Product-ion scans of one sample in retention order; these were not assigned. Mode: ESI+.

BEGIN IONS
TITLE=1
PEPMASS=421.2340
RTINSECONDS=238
89.0542 999
133.0779 888
87.0388 414
99.0377 362
111.0373 310
155.0615 305
177.1013 292
122.0579 242
144.0699 195
129.0474 144
END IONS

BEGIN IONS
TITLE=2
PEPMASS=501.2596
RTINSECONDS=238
133.0781 999
89.0541 997
111.0371 307
87.0385 288
155.0612 277
177.1014 274
137.0515 168
243.1084 124
95.0429 116
99.0377 115
END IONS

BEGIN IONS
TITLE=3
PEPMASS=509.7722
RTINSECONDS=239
133.0779 999
89.0539 774
177.1021 326
155.0611 279
111.0373 265
87.0386 243
195.1113 155
393.1847 145
243.1080 140
137.0516 134
END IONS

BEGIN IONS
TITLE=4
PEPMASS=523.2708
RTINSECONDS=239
133.0779 999
89.0541 819
520.2317 314
177.1019 292
155.0612 290
111.0372 280
520.7327 203
87.0385 198
137.0516 180
199.0848 177
END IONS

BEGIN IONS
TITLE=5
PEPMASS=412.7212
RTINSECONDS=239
89.0542 999
147.0294 885
133.0783 823
160.0377 444
182.0477 432
87.0383 431
111.0365 370
99.0374 356
249.0279 344
205.0025 321
END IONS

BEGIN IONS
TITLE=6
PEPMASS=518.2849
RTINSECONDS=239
133.0779 999
89.0541 804
177.1017 278
111.0372 262
155.0613 260
87.0388 225
199.0847 147
137.0518 142
195.1114 138
243.1082 134
END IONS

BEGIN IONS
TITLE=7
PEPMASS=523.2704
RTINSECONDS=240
133.0778 999
89.0541 971
111.0372 294
155.0610 280
177.1017 276
87.0386 244
137.0515 166
199.0844 147
243.1080 133
95.0430 114
END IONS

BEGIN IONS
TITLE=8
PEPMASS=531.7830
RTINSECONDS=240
133.0778 999
89.0541 691
177.1016 328
155.0612 245
111.0370 224
87.0386 192
195.1113 166
199.0843 158
137.0514 133
243.1075 131
END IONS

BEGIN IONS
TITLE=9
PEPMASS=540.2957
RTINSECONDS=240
133.0779 999
89.0540 709
177.1014 358
155.0611 231
111.0372 190
87.0385 184
243.1082 160
195.1110 159
199.0848 156
437.2080 156
END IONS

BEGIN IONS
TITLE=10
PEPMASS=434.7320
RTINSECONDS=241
89.0540 999
133.0777 963
87.0384 485
99.0379 457
111.0370 372
155.0615 367
177.1016 276
122.0577 259
129.0467 166
144.0700 158
END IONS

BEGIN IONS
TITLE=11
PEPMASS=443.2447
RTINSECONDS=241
89.0541 999
133.0777 979
87.0386 375
99.0376 369
177.1016 331
155.0609 289
111.0370 285
122.0578 269
144.0695 193
129.0471 137
END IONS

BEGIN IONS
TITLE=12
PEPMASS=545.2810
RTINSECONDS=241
133.0777 999
89.0539 815
177.1014 283
111.0370 259
155.0609 258
542.2421 246
87.0386 226
542.7446 155
199.0840 152
137.0515 150
END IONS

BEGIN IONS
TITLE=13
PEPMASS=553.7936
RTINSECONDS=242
133.0776 999
89.0540 722
177.1013 336
155.0610 243
111.0369 190
199.0843 161
87.0384 157
243.1077 154
195.1107 150
287.1307 141
END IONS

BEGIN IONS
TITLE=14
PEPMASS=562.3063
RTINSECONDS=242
133.0776 999
89.0540 646
177.1015 353
155.0610 217
243.1075 175
199.0842 169
111.0370 166
87.0386 152
195.1105 147
239.1343 146
END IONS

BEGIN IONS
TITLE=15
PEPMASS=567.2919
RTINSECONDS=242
564.2538 999
564.7556 608
133.0778 446
89.0539 344
565.2554 290
393.1839 187
437.2069 163
349.1608 136
177.1013 135
305.1379 124
END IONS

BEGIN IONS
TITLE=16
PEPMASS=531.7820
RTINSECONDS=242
133.0778 999
89.0540 704
177.1017 330
87.0385 204
155.0609 197
111.0371 169
239.1339 131
195.1104 123
393.1859 108
137.0521 96
END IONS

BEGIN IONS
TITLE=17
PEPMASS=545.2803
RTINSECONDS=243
133.0775 999
89.0538 868
177.1010 294
87.0382 237
155.0604 220
111.0368 218
137.0511 126
243.1072 107
199.0841 106
95.0428 99
END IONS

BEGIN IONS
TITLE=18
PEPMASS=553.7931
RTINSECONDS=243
133.0774 999
89.0539 778
177.1012 336
155.0605 205
87.0385 188
111.0368 179
239.1338 143
195.1104 140
243.1076 125
137.0509 113
END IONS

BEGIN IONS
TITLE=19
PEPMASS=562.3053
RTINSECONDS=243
133.0775 999
89.0537 677
177.1012 344
155.0606 201
111.0366 173
87.0382 171
195.1104 135
199.0843 133
239.1338 129
243.1071 128
END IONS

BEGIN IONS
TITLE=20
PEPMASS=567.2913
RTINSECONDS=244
133.0774 999
89.0538 728
564.2531 305
177.1010 301
155.0606 230
111.0367 198
564.7549 179
87.0383 170
137.0509 146
199.0840 138
END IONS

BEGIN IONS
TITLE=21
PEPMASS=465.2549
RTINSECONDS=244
133.0777 999
89.0539 921
177.1009 368
87.0378 349
99.0376 327
155.0612 282
111.0370 231
144.0692 206
122.0575 203
129.0466 135
END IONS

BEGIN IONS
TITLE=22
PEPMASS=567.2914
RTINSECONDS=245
133.0774 999
89.0537 782
177.1009 303
155.0607 214
87.0383 210
111.0365 189
137.0509 128
564.2530 123
199.0838 123
243.1073 115
END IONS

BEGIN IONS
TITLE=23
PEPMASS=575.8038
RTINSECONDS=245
133.0772 999
89.0536 659
177.1010 356
155.0606 201
87.0382 163
111.0367 148
239.1335 145
195.1101 143
243.1072 135
287.1301 122
END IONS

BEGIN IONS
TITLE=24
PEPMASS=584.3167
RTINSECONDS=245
133.0773 999
89.0537 643
177.1007 375
155.0605 176
87.0383 159
239.1338 143
195.1106 141
243.1072 140
111.0366 139
199.0840 130
END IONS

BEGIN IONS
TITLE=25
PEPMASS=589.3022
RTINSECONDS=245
133.0773 999
586.2635 913
89.0537 679
586.7655 568
177.1009 327
587.2668 244
437.2061 224
155.0605 211
393.1834 192
87.0382 175
END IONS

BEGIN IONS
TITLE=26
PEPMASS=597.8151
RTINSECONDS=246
133.0773 999
89.0538 637
177.1009 340
155.0607 200
87.0381 150
111.0367 143
199.0836 132
243.1071 131
287.1300 129
239.1336 128
END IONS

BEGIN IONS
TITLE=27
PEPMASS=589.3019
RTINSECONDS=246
133.0772 999
89.0536 750
177.1008 310
586.2634 244
155.0603 211
87.0381 193
111.0364 173
586.7656 152
137.0507 131
199.0836 121
END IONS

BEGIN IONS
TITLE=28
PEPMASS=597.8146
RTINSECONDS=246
133.0772 999
89.0535 643
177.1007 354
155.0604 190
87.0382 151
111.0364 141
243.1065 131
199.0832 127
195.1099 124
239.1337 124
END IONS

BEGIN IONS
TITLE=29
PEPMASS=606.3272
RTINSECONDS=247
133.0772 999
89.0537 615
177.1007 380
155.0603 171
243.1066 144
239.1337 139
287.1299 137
87.0381 137
199.0833 129
111.0367 124
END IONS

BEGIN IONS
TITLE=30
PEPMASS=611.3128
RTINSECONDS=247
608.2745 999
133.0772 599
608.7761 598
89.0537 407
609.2763 303
177.1007 200
437.2055 188
393.1823 168
481.2286 151
349.1597 124
END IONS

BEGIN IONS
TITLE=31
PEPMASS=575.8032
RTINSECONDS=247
133.0772 999
89.0537 646
177.1005 342
87.0381 188
155.0602 164
111.0366 158
195.1102 112
239.1337 110
137.0507 91
243.1065 89
END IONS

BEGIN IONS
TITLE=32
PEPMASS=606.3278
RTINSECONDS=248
133.0773 999
89.0537 633
177.1008 360
87.0382 160
155.0605 156
239.1333 133
111.0367 130
195.1102 112
437.2063 110
243.1068 108
END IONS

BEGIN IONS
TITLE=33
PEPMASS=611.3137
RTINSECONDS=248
133.0773 999
89.0537 671
608.2756 417
177.1009 324
608.7772 246
155.0604 195
87.0382 161
111.0369 147
609.2780 122
137.0508 117
END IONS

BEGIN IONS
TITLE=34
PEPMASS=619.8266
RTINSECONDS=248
133.0773 999
89.0537 604
177.1009 370
155.0604 184
87.0384 134
111.0366 130
239.1335 128
287.1306 125
199.0837 124
243.1069 120
END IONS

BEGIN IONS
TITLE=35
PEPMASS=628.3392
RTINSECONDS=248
133.0773 999
89.0536 548
177.1008 396
155.0604 148
239.1336 135
287.1302 134
87.0382 132
243.1072 128
199.0838 121
283.1568 116
END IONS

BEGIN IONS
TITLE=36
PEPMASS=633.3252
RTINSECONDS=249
630.2869 999
133.0773 645
630.7885 616
89.0537 431
631.2903 289
177.1008 230
437.2061 196
481.2292 159
393.1834 151
349.1602 133
END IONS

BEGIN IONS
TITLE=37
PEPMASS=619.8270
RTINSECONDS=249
133.0773 999
89.0537 666
177.1010 349
87.0383 159
155.0605 152
111.0367 127
239.1337 124
195.1102 106
243.1072 105
283.1572 104
END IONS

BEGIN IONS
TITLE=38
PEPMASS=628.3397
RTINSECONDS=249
133.0774 999
89.0537 591
177.1010 379
155.0604 148
87.0383 143
239.1338 130
243.1073 119
287.1307 115
195.1104 114
283.1569 110
END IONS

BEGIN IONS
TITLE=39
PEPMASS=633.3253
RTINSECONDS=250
133.0775 999
89.0537 618
630.2874 595
630.7888 364
177.1010 348
155.0608 172
631.2907 164
87.0381 158
437.2061 155
481.2297 140
END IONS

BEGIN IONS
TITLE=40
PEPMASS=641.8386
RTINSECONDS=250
133.0773 999
89.0538 593
177.1009 399
155.0605 170
87.0381 142
111.0368 124
239.1334 123
287.1302 120
199.0838 120
243.1073 113
END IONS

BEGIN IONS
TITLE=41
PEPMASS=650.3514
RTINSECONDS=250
133.0774 999
89.0536 533
177.1009 387
155.0605 143
287.1302 123
239.1336 120
243.1069 118
87.0381 115
199.0838 113
283.1568 106
END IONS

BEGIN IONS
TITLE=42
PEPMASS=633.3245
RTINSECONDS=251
133.0771 999
89.0536 739
177.1006 324
87.0380 181
155.0601 162
630.2859 147
111.0365 144
137.0505 106
630.7870 94
199.0838 93
END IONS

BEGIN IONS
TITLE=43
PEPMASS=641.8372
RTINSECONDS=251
133.0770 999
89.0535 586
177.1005 368
87.0382 142
155.0603 139
239.1330 119
283.1557 111
111.0365 101
243.1065 100
199.0835 99
END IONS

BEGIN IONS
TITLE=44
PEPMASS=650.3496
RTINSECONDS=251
133.0770 999
89.0534 576
177.1005 381
155.0602 134
87.0380 130
239.1329 115
283.1559 113
287.1294 108
243.1066 105
481.2279 94
END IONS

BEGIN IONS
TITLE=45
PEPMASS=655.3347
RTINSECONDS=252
133.0770 999
652.2972 733
89.0535 628
652.7989 461
177.1005 357
653.2991 244
481.2278 199
437.2052 196
155.0601 166
87.0381 156
END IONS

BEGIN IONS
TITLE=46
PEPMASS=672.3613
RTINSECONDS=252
133.0770 999
89.0535 536
177.1005 386
155.0603 138
87.0380 122
239.1332 115
287.1295 114
243.1061 106
283.1564 103
199.0833 99
END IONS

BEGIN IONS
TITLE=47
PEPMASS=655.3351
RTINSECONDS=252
133.0770 999
89.0535 688
177.1004 355
652.2964 224
87.0380 166
155.0599 159
652.7982 141
111.0365 121
137.0505 101
199.0833 93
END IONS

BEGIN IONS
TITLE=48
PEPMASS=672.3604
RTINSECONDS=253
133.0769 999
89.0535 539
177.1003 399
155.0601 128
87.0379 127
239.1331 114
287.1292 109
283.1558 106
243.1062 101
199.0833 94
END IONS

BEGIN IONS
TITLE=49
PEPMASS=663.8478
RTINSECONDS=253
133.0769 999
89.0534 592
177.1003 395
155.0598 137
87.0379 132
239.1330 121
283.1562 115
287.1293 98
199.0834 94
243.1064 94
END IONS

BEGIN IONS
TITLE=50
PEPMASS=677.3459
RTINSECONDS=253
133.0768 999
674.3075 940
674.8093 641
89.0534 628
177.1002 383
675.3110 304
481.2272 265
437.2048 240
525.2507 201
393.1819 176
END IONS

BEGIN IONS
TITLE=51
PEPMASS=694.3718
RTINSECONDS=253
133.0769 999
89.0535 522
177.1003 416
155.0599 130
87.0378 117
239.1329 110
283.1559 107
287.1287 107
243.1059 94
331.1520 93
END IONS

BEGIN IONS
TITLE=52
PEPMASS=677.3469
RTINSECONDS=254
133.0770 999
89.0535 670
177.1005 357
674.3082 312
674.8107 223
87.0380 160
155.0601 142
481.2281 116
111.0365 115
437.2053 106
END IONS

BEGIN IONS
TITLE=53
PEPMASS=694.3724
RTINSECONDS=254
133.0770 999
89.0536 521
177.1006 420
155.0601 120
87.0382 114
287.1298 112
239.1332 111
283.1560 108
243.1063 97
331.1529 95
END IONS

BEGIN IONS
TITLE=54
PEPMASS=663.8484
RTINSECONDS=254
133.0770 999
89.0536 618
177.1005 374
87.0378 148
239.1336 114
155.0602 107
283.1569 94
111.0363 90
195.1098 87
243.1072 84
END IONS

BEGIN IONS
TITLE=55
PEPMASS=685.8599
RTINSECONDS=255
133.0770 999
89.0536 551
177.1006 396
155.0603 130
87.0380 122
239.1332 112
283.1564 111
199.0832 95
287.1298 91
327.1796 90
END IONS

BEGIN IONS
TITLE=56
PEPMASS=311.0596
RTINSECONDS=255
156.0665 999
156.0011 413
108.0369 376
92.0432 218
311.0602 181
245.0870 117
154.0511 114
155.0583 81
218.0086 79
173.0468 77
END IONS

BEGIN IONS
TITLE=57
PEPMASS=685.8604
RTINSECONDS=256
133.0771 999
89.0536 636
177.1007 385
87.0382 164
155.0604 117
283.1567 106
239.1335 101
111.0363 91
327.1800 85
134.0802 81
END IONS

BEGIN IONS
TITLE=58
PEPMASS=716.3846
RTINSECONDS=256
133.0772 999
89.0536 512
177.1007 431
87.0382 117
155.0603 117
283.1566 106
239.1331 102
287.1301 101
331.1527 95
243.1065 93
END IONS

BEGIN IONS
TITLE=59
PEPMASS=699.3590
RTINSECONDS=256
133.0771 999
89.0536 576
177.1006 377
696.3212 247
696.8224 165
87.0378 138
155.0603 129
481.2285 102
697.3221 87
111.0367 86
END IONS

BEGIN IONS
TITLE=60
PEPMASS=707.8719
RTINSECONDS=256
133.0771 999
89.0537 522
177.1008 416
155.0604 125
87.0382 122
239.1330 103
283.1561 103
287.1302 94
327.1793 91
243.1069 89
END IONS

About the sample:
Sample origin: Leptospira
Instrument: maXis
Sample: extract: 80 mL culture volume extracted; method: C18 RP-UHPLC, maXis Impact, positive mode; medium: minimal medium (MM)
Accession: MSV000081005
